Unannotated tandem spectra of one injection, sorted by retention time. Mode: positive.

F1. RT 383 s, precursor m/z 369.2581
VS (> 70 %):
151.109, 369.256
S (30–70 %):
105.068, 107.083, 121.097, 161.094, 165.124, 209.066, 245.064, 277.211

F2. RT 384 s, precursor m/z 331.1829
VS (> 70 %):
149.057, 331.183
S (30–70 %):
105.031
M (10–30 %):
150.058
W (≤ 10 %):
106.035, 163.072, 245.064, 247.077, 311.184, 329.193

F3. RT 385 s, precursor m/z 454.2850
VS (> 70 %):
313.269
S (30–70 %):
155.008, 314.272
M (10–30 %):
98.982, 282.275, 451.265
W (≤ 10 %):
95.084, 451.224, 452.229, 452.271

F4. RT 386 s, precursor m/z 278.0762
VS (> 70 %):
105.032, 197.009, 215.020
S (30–70 %):
149.057, 163.025, 178.998, 181.035
M (10–30 %):
145.014, 160.988, 195.077

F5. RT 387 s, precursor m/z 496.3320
VS (> 70 %):
184.070
M (10–30 %):
104.105, 496.332
W (≤ 10 %):
86.095, 124.997, 185.073, 258.106, 313.268, 478.322

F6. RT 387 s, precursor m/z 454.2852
VS (> 70 %):
313.270
M (10–30 %):
98.982, 155.007, 282.274, 314.271
W (≤ 10 %):
173.017, 405.158, 451.224, 451.262, 452.261

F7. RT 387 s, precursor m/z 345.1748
VS (> 70 %):
345.174
S (30–70 %):
105.032, 163.072, 289.111
M (10–30 %):
233.051
W (≤ 10 %):
95.081, 106.035, 147.112, 215.043, 343.222

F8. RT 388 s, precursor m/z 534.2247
VS (> 70 %):
149.057
S (30–70 %):
531.287, 531.356
M (10–30 %):
105.032, 125.093, 150.060, 227.125, 261.104, 532.287, 532.359

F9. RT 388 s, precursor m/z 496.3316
VS (> 70 %):
184.070
M (10–30 %):
104.105, 496.332
W (≤ 10 %):
86.095, 124.997, 185.072, 258.106, 313.269, 478.322

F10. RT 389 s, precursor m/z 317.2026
VS (> 70 %):
149.057
S (30–70 %):
105.031
M (10–30 %):
150.060
W (≤ 10 %):
95.084, 317.204

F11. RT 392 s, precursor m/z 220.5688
VS (> 70 %):
215.019
S (30–70 %):
105.032, 178.998, 197.008
M (10–30 %):
95.048, 160.988
W (≤ 10 %):
77.037, 150.981, 198.011, 216.020

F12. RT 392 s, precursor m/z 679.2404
VS (> 70 %):
337.098, 365.129
M (10–30 %):
338.102, 366.133
W (≤ 10 %):
335.212, 337.228, 339.105, 367.135, 677.389, 677.416

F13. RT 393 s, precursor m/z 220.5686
VS (> 70 %):
215.018
S (30–70 %):
105.031, 197.009
M (10–30 %):
77.037, 95.047, 160.988, 178.997
W (≤ 10 %):
116.997, 216.022, 217.066

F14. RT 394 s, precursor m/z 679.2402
VS (> 70 %):
337.099
S (30–70 %):
365.130
M (10–30 %):
338.102, 366.133
W (≤ 10 %):
335.213, 337.226, 367.137, 676.392, 676.892, 677.397

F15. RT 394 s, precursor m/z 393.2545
VS (> 70 %):
393.255
S (30–70 %):
391.237
M (10–30 %):
105.031, 215.017, 227.052, 245.064, 263.073, 329.192, 345.188, 391.275

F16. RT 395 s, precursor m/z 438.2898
VS (> 70 %):
266.280
M (10–30 %):
267.283, 284.288, 435.263, 438.285
W (≤ 10 %):
105.032, 149.056, 155.006, 163.073, 436.272

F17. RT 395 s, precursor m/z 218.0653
VS (> 70 %):
105.032, 197.008, 215.018
S (30–70 %):
178.997
M (10–30 %):
77.037, 95.047, 160.988
W (≤ 10 %):
116.998, 198.009, 216.020

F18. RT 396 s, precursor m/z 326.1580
VS (> 70 %):
105.031
S (30–70 %):
215.019
M (10–30 %):
160.989, 178.998, 197.007
W (≤ 10 %):
95.083, 106.033, 167.082, 205.070, 309.172

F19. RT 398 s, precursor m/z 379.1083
VS (> 70 %):
163.072
S (30–70 %):
105.031
W (≤ 10 %):
133.098, 164.076, 227.056, 245.065, 263.075, 337.199, 377.225, 377.262

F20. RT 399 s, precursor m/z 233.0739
VS (> 70 %):
215.018
S (30–70 %):
105.032, 178.998, 197.009
M (10–30 %):
95.047, 160.988, 198.009, 216.021
W (≤ 10 %):
203.054, 231.086

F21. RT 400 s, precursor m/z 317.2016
VS (> 70 %):
149.056
S (30–70 %):
105.031
W (≤ 10 %):
95.083, 106.035, 150.060, 155.067, 215.020, 317.204

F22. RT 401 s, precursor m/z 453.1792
VS (> 70 %):
453.179
M (10–30 %):
331.146
W (≤ 10 %):
105.031, 145.119, 155.066, 157.083, 163.073, 332.149, 450.277, 451.291

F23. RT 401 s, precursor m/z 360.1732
VS (> 70 %):
105.031, 163.072
M (10–30 %):
215.018
W (≤ 10 %):
95.047, 106.034, 164.075, 178.997, 197.008

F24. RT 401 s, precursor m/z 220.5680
VS (> 70 %):
105.031, 197.007, 215.018
S (30–70 %):
178.997
M (10–30 %):
77.037, 95.047, 160.987
W (≤ 10 %):
106.035, 116.996, 216.021

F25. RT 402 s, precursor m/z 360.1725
VS (> 70 %):
105.031, 163.072
M (10–30 %):
215.018
W (≤ 10 %):
106.034, 160.987, 164.075, 178.997, 197.008

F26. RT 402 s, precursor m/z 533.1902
VS (> 70 %):
105.031, 163.072, 362.120, 503.127
S (30–70 %):
399.103
M (10–30 %):
215.018, 301.103, 381.093, 504.131, 521.137

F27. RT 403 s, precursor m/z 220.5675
VS (> 70 %):
105.031, 197.007, 215.018
S (30–70 %):
178.997
M (10–30 %):
95.047, 160.987
W (≤ 10 %):
77.037, 116.998, 198.011, 216.020

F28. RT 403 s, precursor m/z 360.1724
VS (> 70 %):
105.031, 163.071
M (10–30 %):
215.017
W (≤ 10 %):
95.047, 106.034, 160.987, 164.074, 178.997, 197.007

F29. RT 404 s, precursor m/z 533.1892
VS (> 70 %):
105.031, 163.071, 362.120, 503.127
S (30–70 %):
301.103, 399.103
M (10–30 %):
164.075, 215.017, 504.130, 521.136

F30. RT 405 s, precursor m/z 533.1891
VS (> 70 %):
105.031, 163.071, 362.119, 503.126
S (30–70 %):
301.103, 399.102, 521.136
M (10–30 %):
215.017, 381.092, 504.130

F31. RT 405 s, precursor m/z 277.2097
VS (> 70 %):
215.017
S (30–70 %):
178.996, 197.008
M (10–30 %):
91.052, 93.067, 95.083, 105.066, 107.082, 133.098, 160.989

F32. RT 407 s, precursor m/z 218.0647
VS (> 70 %):
105.031, 197.008, 215.017
S (30–70 %):
178.996
M (10–30 %):
77.037, 95.046, 160.986
W (≤ 10 %):
116.999, 150.980, 216.020

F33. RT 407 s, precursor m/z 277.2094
VS (> 70 %):
197.008, 215.017
S (30–70 %):
178.996, 273.132
M (10–30 %):
81.068, 95.083, 105.030, 133.097, 160.987, 277.212

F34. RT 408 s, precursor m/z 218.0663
VS (> 70 %):
105.032, 215.018
S (30–70 %):
178.999, 197.009
M (10–30 %):
95.047, 150.982, 160.988
W (≤ 10 %):
77.037, 106.035, 117.000

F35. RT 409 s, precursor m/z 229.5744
VS (> 70 %):
105.032, 197.009, 215.019
S (30–70 %):
178.998
M (10–30 %):
95.047, 160.988
W (≤ 10 %):
77.037, 106.035, 216.023, 217.069

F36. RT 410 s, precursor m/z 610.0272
VS (> 70 %):
610.025
S (30–70 %):
608.018
M (10–30 %):
133.085, 608.353
W (≤ 10 %):
89.059, 177.112, 247.205, 407.204, 451.229, 606.424

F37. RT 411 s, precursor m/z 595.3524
VS (> 70 %):
595.349
S (30–70 %):
593.343
M (10–30 %):
133.086, 593.678
W (≤ 10 %):
89.059, 144.077, 177.111, 247.205, 407.203, 451.229

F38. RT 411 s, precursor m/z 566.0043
VS (> 70 %):
566.004
S (30–70 %):
563.998, 564.332
M (10–30 %):
89.060, 133.086, 451.235
W (≤ 10 %):
177.114, 407.208, 563.406, 563.499

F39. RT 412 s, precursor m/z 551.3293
VS (> 70 %):
551.328
S (30–70 %):
549.324, 549.657
M (10–30 %):
133.087
W (≤ 10 %):
89.060, 144.078, 177.114, 247.208, 407.208, 451.234

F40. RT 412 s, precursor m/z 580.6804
VS (> 70 %):
580.679
S (30–70 %):
578.675, 579.008
M (10–30 %):
133.087
W (≤ 10 %):
89.060, 177.113, 247.208, 407.207, 451.234, 578.372

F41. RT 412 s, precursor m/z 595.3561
VS (> 70 %):
595.357
S (30–70 %):
593.350
M (10–30 %):
133.086, 593.684
W (≤ 10 %):
89.060, 177.113, 247.208, 407.208, 451.235, 495.260

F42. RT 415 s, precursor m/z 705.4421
VS (> 70 %):
705.442
W (≤ 10 %):
89.062, 133.089, 144.080, 177.117, 247.212, 291.239, 702.433, 702.936, 703.440

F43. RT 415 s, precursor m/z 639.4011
VS (> 70 %):
639.400
W (≤ 10 %):
89.062, 133.089, 177.116, 247.212, 291.239, 451.243, 636.392, 636.894, 637.393

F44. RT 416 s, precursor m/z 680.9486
VS (> 70 %):
133.089
S (30–70 %):
89.061, 144.081, 166.094, 177.117, 247.212, 291.239, 451.240, 677.462, 678.465

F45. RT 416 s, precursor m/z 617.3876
VS (> 70 %):
617.388
W (≤ 10 %):
89.061, 133.089, 177.117, 247.212, 291.240, 540.020, 614.379, 614.881, 615.382

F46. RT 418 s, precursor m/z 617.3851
VS (> 70 %):
617.385
M (10–30 %):
319.231
W (≤ 10 %):
89.061, 133.088, 177.115, 247.211, 320.234, 614.376, 614.878, 615.378

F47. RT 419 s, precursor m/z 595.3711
VS (> 70 %):
595.371
W (≤ 10 %):
89.061, 133.088, 144.080, 177.116, 247.210, 451.241, 592.362, 592.864, 593.367

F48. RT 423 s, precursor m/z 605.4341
VS (> 70 %):
605.435
W (≤ 10 %):
89.061, 133.089, 319.230, 365.144, 602.218, 602.368, 602.860, 603.222, 603.388

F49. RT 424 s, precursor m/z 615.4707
VS (> 70 %):
319.230
M (10–30 %):
320.233

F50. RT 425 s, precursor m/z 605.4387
VS (> 70 %):
605.440
W (≤ 10 %):
133.089, 307.233, 319.233, 365.146, 602.224, 602.376, 602.882, 603.227, 603.391

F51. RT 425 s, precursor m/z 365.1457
VS (> 70 %):
365.145
M (10–30 %):
207.061, 362.748, 363.254
W (≤ 10 %):
221.113, 251.090, 277.103, 327.193, 353.208, 362.239

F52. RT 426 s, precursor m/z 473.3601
VS (> 70 %):
473.362
W (≤ 10 %):
89.062, 133.091, 371.224, 471.312

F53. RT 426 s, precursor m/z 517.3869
VS (> 70 %):
517.390
W (≤ 10 %):
89.063, 133.090, 177.119, 227.136, 245.147, 515.335

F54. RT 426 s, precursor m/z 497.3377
VS (> 70 %):
497.338
M (10–30 %):
494.331
W (≤ 10 %):
89.062, 98.988, 133.090, 155.016, 177.118, 241.225, 494.830, 495.331

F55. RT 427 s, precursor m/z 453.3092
VS (> 70 %):
453.310
S (30–70 %):
450.301
M (10–30 %):
450.803, 451.311
W (≤ 10 %):
89.062, 133.090, 177.119, 241.224, 277.106, 371.225

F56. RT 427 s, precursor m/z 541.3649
VS (> 70 %):
541.365
M (10–30 %):
538.358
W (≤ 10 %):
89.062, 133.090, 144.081, 177.117, 241.225, 371.223, 538.858, 539.364

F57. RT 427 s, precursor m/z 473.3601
VS (> 70 %):
473.363
W (≤ 10 %):
89.064, 133.091, 177.119, 251.090, 427.337, 450.306, 471.309

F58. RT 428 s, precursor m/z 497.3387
VS (> 70 %):
497.339
M (10–30 %):
494.330
W (≤ 10 %):
89.063, 98.987, 133.090, 155.016, 177.119, 241.225, 494.833, 495.333

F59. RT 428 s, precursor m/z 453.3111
VS (> 70 %):
453.312
S (30–70 %):
450.301
M (10–30 %):
450.805
W (≤ 10 %):
89.062, 133.091, 241.225, 251.088, 275.122, 277.108, 451.311

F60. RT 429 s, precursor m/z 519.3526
VS (> 70 %):
517.391, 519.353
M (10–30 %):
516.344
W (≤ 10 %):
89.063, 133.090, 184.079, 516.847

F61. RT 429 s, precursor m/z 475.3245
VS (> 70 %):
473.363, 475.325
M (10–30 %):
472.317, 472.817
W (≤ 10 %):
89.063, 133.091

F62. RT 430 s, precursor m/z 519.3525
VS (> 70 %):
519.353
S (30–70 %):
517.390
M (10–30 %):
516.344
W (≤ 10 %):
89.063, 133.090, 177.119, 184.080, 516.846

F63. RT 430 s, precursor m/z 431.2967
VS (> 70 %):
429.335
M (10–30 %):
428.289, 428.788, 431.296
W (≤ 10 %):
251.091, 253.203, 271.215, 272.220, 277.106

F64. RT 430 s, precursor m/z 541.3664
VS (> 70 %):
541.367
W (≤ 10 %):
89.062, 133.090, 144.082, 177.119, 241.224, 333.202, 538.358, 538.861, 539.361

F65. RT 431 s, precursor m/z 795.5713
VS (> 70 %):
795.572
W (≤ 10 %):
793.556

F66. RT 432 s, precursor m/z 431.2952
VS (> 70 %):
429.333
S (30–70 %):
271.215, 428.287, 428.788, 431.294
W (≤ 10 %):
161.137, 251.087, 253.203, 272.219, 413.320

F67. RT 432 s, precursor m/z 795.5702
VS (> 70 %):
795.571
W (≤ 10 %):
793.555

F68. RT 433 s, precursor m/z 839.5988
VS (> 70 %):
839.599
W (≤ 10 %):
133.090, 837.579

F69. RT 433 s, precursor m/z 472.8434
VS (> 70 %):
89.063, 133.090
S (30–70 %):
177.117, 251.089, 277.105, 450.296, 471.341
M (10–30 %):
144.081, 207.060, 233.077

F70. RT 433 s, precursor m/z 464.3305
VS (> 70 %):
89.062, 133.090, 294.325
M (10–30 %):
85.103, 177.118, 251.089, 333.201, 433.205, 439.278, 461.303

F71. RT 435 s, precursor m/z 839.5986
VS (> 70 %):
839.599
W (≤ 10 %):
837.584

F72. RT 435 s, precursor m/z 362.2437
VS (> 70 %):
362.245
M (10–30 %):
207.061, 233.077, 251.088, 277.104, 340.230
W (≤ 10 %):
161.070, 163.033, 321.131, 340.734

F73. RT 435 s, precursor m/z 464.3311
VS (> 70 %):
89.062, 133.090, 294.325
S (30–70 %):
85.104, 177.118
M (10–30 %):
251.088, 295.329, 312.335, 461.305, 464.324

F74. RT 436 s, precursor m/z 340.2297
VS (> 70 %):
340.230
M (10–30 %):
207.060, 233.077, 251.088, 277.105, 318.217
W (≤ 10 %):
105.037, 161.070, 163.081, 321.132

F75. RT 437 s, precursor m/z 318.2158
VS (> 70 %):
318.217
S (30–70 %):
207.060, 251.087
M (10–30 %):
161.070, 163.034, 183.084, 227.111, 233.077, 277.104, 296.203

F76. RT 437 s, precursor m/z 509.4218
VS (> 70 %):
89.062, 133.090
S (30–70 %):
177.118
M (10–30 %):
71.088, 85.104, 274.190, 296.203, 327.211, 333.198, 507.347

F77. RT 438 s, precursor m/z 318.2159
VS (> 70 %):
318.217
S (30–70 %):
207.060, 251.088
M (10–30 %):
149.064, 163.033, 181.044, 183.084, 233.077, 277.105, 296.203

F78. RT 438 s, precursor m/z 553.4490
VS (> 70 %):
89.062, 133.090
S (30–70 %):
177.118
M (10–30 %):
85.104, 296.202, 318.215, 318.718, 340.230, 371.241, 551.372

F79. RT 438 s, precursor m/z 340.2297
VS (> 70 %):
340.231
M (10–30 %):
207.060, 233.077, 251.088, 277.105, 318.217
W (≤ 10 %):
161.069, 163.081, 249.125, 321.131

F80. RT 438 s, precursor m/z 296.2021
VS (> 70 %):
296.203
S (30–70 %):
207.059, 251.088, 277.105
M (10–30 %):
161.070, 163.032, 181.045, 183.083, 205.097, 233.076

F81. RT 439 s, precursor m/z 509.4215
VS (> 70 %):
89.062, 133.090
S (30–70 %):
177.117
M (10–30 %):
71.087, 85.103, 274.190, 296.204, 333.201, 362.245, 507.347

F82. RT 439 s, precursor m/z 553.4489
VS (> 70 %):
89.062, 133.090
S (30–70 %):
177.118
M (10–30 %):
85.104, 296.204, 318.218, 340.230
W (≤ 10 %):
71.088, 221.146, 551.372

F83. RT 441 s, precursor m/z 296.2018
VS (> 70 %):
296.203
S (30–70 %):
161.070, 163.033, 207.060, 233.077, 251.088, 277.104
M (10–30 %):
181.044, 183.084, 205.097

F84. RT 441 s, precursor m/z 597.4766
VS (> 70 %):
133.090
S (30–70 %):
89.062, 177.118
M (10–30 %):
85.104, 299.268, 318.216, 340.230, 362.244, 362.747, 384.260

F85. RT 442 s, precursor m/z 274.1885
VS (> 70 %):
207.061, 251.088, 274.189
S (30–70 %):
161.070, 163.032, 181.044, 183.084, 189.050, 233.077
M (10–30 %):
145.022

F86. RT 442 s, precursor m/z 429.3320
VS (> 70 %):
429.333
W (≤ 10 %):
89.062, 207.059, 233.076, 251.087, 274.190, 277.104, 321.133, 406.273, 427.314

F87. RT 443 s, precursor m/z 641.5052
VS (> 70 %):
133.090
S (30–70 %):
89.062, 177.118
M (10–30 %):
85.104, 183.216, 325.209, 337.116, 340.229, 362.245, 406.273

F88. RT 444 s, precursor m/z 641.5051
VS (> 70 %):
133.090
S (30–70 %):
89.062, 177.117
M (10–30 %):
85.104, 183.217, 325.209, 337.117, 340.232, 362.244, 384.258

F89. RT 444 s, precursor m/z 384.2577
VS (> 70 %):
384.259
M (10–30 %):
251.088, 277.105, 362.244
W (≤ 10 %):
161.070, 189.049, 207.060, 233.076, 321.132, 365.158

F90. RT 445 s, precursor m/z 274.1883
VS (> 70 %):
161.070, 163.032, 207.060, 228.985, 251.088, 274.189
S (30–70 %):
183.084, 192.963, 210.974, 233.077

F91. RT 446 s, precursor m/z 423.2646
VS (> 70 %):
180.995
S (30–70 %):
152.999, 162.984
M (10–30 %):
134.988, 199.006
W (≤ 10 %):
181.999, 237.060

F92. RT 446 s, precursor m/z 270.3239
VS (> 70 %):
228.986
S (30–70 %):
192.963, 210.974, 270.324
M (10–30 %):
174.952, 207.060, 226.970, 251.088, 257.056, 267.039

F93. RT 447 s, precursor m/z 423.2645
VS (> 70 %):
180.995
S (30–70 %):
152.999, 162.984
M (10–30 %):
134.988, 199.006
W (≤ 10 %):
89.062, 133.090, 181.999, 237.060

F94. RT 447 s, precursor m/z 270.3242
VS (> 70 %):
210.975, 228.985, 270.323
S (30–70 %):
192.963, 257.056
M (10–30 %):
174.952, 207.061, 226.970, 246.999, 267.041

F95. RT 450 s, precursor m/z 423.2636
VS (> 70 %):
180.995
S (30–70 %):
152.999, 162.984
M (10–30 %):
89.062, 133.089, 134.988, 199.006
W (≤ 10 %):
85.104, 181.999, 237.059

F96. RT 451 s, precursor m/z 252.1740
VS (> 70 %):
207.060
S (30–70 %):
119.004, 139.056, 145.021, 161.069, 163.032, 181.044, 189.048, 233.077
M (10–30 %):
225.069

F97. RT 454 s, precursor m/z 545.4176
VS (> 70 %):
545.418
W (≤ 10 %):
487.376, 503.339, 543.403

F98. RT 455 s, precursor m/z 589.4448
VS (> 70 %):
589.445
W (≤ 10 %):
409.357, 531.401, 547.368, 587.428

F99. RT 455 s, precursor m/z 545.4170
VS (> 70 %):
545.417
W (≤ 10 %):
487.375, 503.338, 543.402

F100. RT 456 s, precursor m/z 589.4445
VS (> 70 %):
589.445
W (≤ 10 %):
409.358, 410.362, 547.369, 551.352, 587.428

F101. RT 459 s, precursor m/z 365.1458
VS (> 70 %):
365.146
M (10–30 %):
207.060, 233.076, 251.085, 362.246, 362.748
W (≤ 10 %):
107.089, 225.073, 243.098, 363.248

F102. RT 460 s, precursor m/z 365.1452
VS (> 70 %):
365.144
M (10–30 %):
245.075
W (≤ 10 %):
105.037, 163.029, 207.062, 233.077, 243.105, 277.103, 362.735, 363.223

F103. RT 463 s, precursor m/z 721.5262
VS (> 70 %):
721.526
W (≤ 10 %):
718.446, 718.489, 718.530, 719.452, 719.499

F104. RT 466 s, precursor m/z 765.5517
VS (> 70 %):
765.553
W (≤ 10 %):
133.089, 337.114, 451.277, 762.518, 763.514

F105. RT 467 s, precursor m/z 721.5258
VS (> 70 %):
721.525
W (≤ 10 %):
718.439, 718.491, 719.456

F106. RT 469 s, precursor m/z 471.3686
VS (> 70 %):
453.348
S (30–70 %):
307.116, 363.181, 383.339, 425.353, 454.351, 469.355
M (10–30 %):
251.054, 384.343, 469.311

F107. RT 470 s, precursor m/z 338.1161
VS (> 70 %):
338.114
S (30–70 %):
159.001, 177.011
M (10–30 %):
98.977, 116.988, 133.102, 135.001, 336.189
W (≤ 10 %):
135.122, 157.106

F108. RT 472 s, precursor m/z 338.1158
VS (> 70 %):
338.116
S (30–70 %):
98.978
M (10–30 %):
116.987, 159.001, 177.014, 215.997

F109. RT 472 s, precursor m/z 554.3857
VS (> 70 %):
554.386
W (≤ 10 %):
85.102, 89.062, 117.093, 133.088, 327.208, 537.451, 551.391, 551.880, 552.373

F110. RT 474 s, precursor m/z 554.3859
VS (> 70 %):
554.386
W (≤ 10 %):
89.063, 117.091, 133.090, 327.210, 447.305, 537.452, 551.396, 551.883, 552.397

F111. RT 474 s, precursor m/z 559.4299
VS (> 70 %):
559.430
W (≤ 10 %):
145.100, 149.136, 261.149, 517.348, 555.892, 556.396, 557.292, 557.365, 557.411

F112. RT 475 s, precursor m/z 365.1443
VS (> 70 %):
365.145
W (≤ 10 %):
105.035, 157.107, 159.007, 177.010, 219.020, 243.103, 363.229, 363.278, 363.382

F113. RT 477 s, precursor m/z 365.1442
VS (> 70 %):
365.144
W (≤ 10 %):
105.034, 121.103, 157.106, 243.103, 245.075, 263.088, 331.223, 362.288, 363.219

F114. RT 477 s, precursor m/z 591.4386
VS (> 70 %):
411.372, 589.442
M (10–30 %):
412.375
W (≤ 10 %):
317.180, 413.378, 429.382, 591.446

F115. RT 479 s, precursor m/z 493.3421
VS (> 70 %):
493.341
M (10–30 %):
449.314, 450.317, 491.345
W (≤ 10 %):
133.089, 383.140, 411.377, 439.205, 451.328, 477.346

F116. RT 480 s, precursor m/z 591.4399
VS (> 70 %):
589.443
S (30–70 %):
411.372
M (10–30 %):
412.375
W (≤ 10 %):
317.180, 413.379, 429.383, 591.447

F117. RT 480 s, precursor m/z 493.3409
VS (> 70 %):
493.341
M (10–30 %):
439.202, 449.315, 450.318, 491.345
W (≤ 10 %):
211.099, 339.229, 411.372, 451.326, 490.333

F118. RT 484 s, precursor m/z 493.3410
VS (> 70 %):
493.339
S (30–70 %):
449.311, 491.343
M (10–30 %):
450.316
W (≤ 10 %):
339.228, 365.201, 439.203, 441.215, 467.326, 468.327

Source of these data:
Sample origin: Homo sapiens
MS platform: impact
Run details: material: Urine; method: C18 RP-UHPLC, positive mode, Bruker Maxis Impact
Study: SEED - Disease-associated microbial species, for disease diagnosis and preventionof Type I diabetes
